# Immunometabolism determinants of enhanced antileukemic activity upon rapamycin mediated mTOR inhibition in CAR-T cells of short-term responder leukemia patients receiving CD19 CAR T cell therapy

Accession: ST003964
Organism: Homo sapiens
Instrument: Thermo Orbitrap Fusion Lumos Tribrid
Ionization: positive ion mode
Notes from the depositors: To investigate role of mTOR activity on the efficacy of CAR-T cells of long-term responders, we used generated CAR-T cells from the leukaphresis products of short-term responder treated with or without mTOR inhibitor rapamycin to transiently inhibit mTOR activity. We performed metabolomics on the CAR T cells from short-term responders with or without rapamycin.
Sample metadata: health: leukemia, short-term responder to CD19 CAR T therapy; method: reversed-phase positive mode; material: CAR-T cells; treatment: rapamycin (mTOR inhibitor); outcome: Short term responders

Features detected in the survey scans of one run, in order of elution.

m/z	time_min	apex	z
336.8394	1.16	5.5e5	-
249.9831	1.16	4.5e5	-
310.9993	1.16	4.3e5	-
378.8237	1.16	3.8e5	-
391.9236	1.16	3.4e5	-
273.9619	1.16	2.9e5	-
297.1592	1.17	1.1e6	-
333.9650	1.17	1.1e6	-
265.1116	1.17	1.1e6	-
501.0054	1.17	1.0e6	-
642.9459	1.17	9.3e5	-
359.0647	1.17	6.0e5	-
620.9639	1.17	5.8e5	-
524.8062	1.17	4.9e5	-
453.9239	1.17	4.7e5	-
762.9038	1.17	4.4e5	-
479.0233	1.17	4.2e5	-
326.0141	1.17	3.5e5	-
440.8241	1.17	3.3e5	-
332.0386	1.17	3.0e5	-
281.0954	1.17	3.0e5	-
124.9998	1.17	2.9e5	-
311.9833	1.18	1.5e6	-
120.0655	1.18	5.1e5	-
288.0749	1.18	4.6e5	-
409.9601	1.18	4.6e5	-
431.9420	1.18	4.3e5	-
598.9820	1.18	3.0e5	-
764.7235	1.18	3.0e5	-
278.8808	1.19	1.4e6	-
352.1647	1.19	1.1e6	-
205.0682	1.19	9.6e5	-
290.0014	1.19	9.5e5	-
152.0318	1.19	8.3e5	-
270.0642	1.19	6.0e5	-
310.0569	1.19	5.9e5	-
244.8964	1.19	5.4e5	-
279.0475	1.19	5.0e5	-
400.0509	1.19	4.7e5	-
100.9884	1.19	4.3e5	-
102.0549	1.19	3.8e5	-
383.1157	1.19	3.3e5	-
261.0370	1.20	1.5e6	-
309.1294	1.20	1.2e6	1
398.8396	1.20	9.4e5	-
742.7414	1.20	8.1e5	-
518.7980	1.20	4.4e5	-
127.0389	1.20	3.3e5	-
502.8244	1.21	1.7e6	-
622.7830	1.21	1.2e6	-
338.9017	1.21	5.3e5	-
720.7598	1.21	4.3e5	-
360.8838	1.22	6.3e5	-
458.8607	1.22	5.0e5	-
638.7570	1.22	3.7e5	-
578.8192	1.22	3.3e5	-
442.9701	1.22	2.9e5	-
240.9250	1.23	1.6e6	-
600.8013	1.23	9.5e5	-
862.6998	1.23	4.1e5	-
347.0940	1.24	8.6e5	1
310.1135	1.25	8.0e5	1
203.1502	1.25	5.1e5	-
332.0953	1.25	4.1e5	-
292.1030	1.25	3.9e5	-
369.0761	1.25	3.6e5	-
127.0726	1.25	2.9e5	-
427.0951	1.27	2.2e6	1
117.0739	1.27	1.5e6	-
449.0770	1.27	8.9e5	1
137.1324	1.27	5.8e5	-
471.0588	1.27	3.6e5	-
141.0910	1.27	3.4e5	-
214.0512	1.28	6.0e5	2
123.0804	1.28	5.0e5	-
138.0525	1.29	1.2e6	-
172.9564	1.29	1.1e6	-
229.9068	1.29	6.6e5	-
354.1694	1.29	6.4e5	1
149.9404	1.29	6.1e5	-
108.9138	1.29	5.0e5	-
272.8623	1.29	4.8e5	-
133.9268	1.29	4.7e5	-
268.8209	1.29	4.3e5	-
392.8212	1.29	3.6e5	-
330.8209	1.29	3.6e5	-
251.8887	1.29	3.4e5	-
174.9534	1.29	3.3e5	-
352.8030	1.29	3.2e5	-
291.9071	1.29	3.1e5	-
206.8906	1.29	2.9e5	-
245.2296	1.32	1.0e6	-
224.0634	1.32	4.4e5	-
227.2191	1.32	3.6e5	-
225.0607	1.32	3.6e5	-
134.0270	1.33	8.9e5	-
346.0410	1.33	7.8e5	1
368.0230	1.33	3.1e5	-
324.0592	1.34	1.2e6	1
141.9586	1.35	1.5e6	-
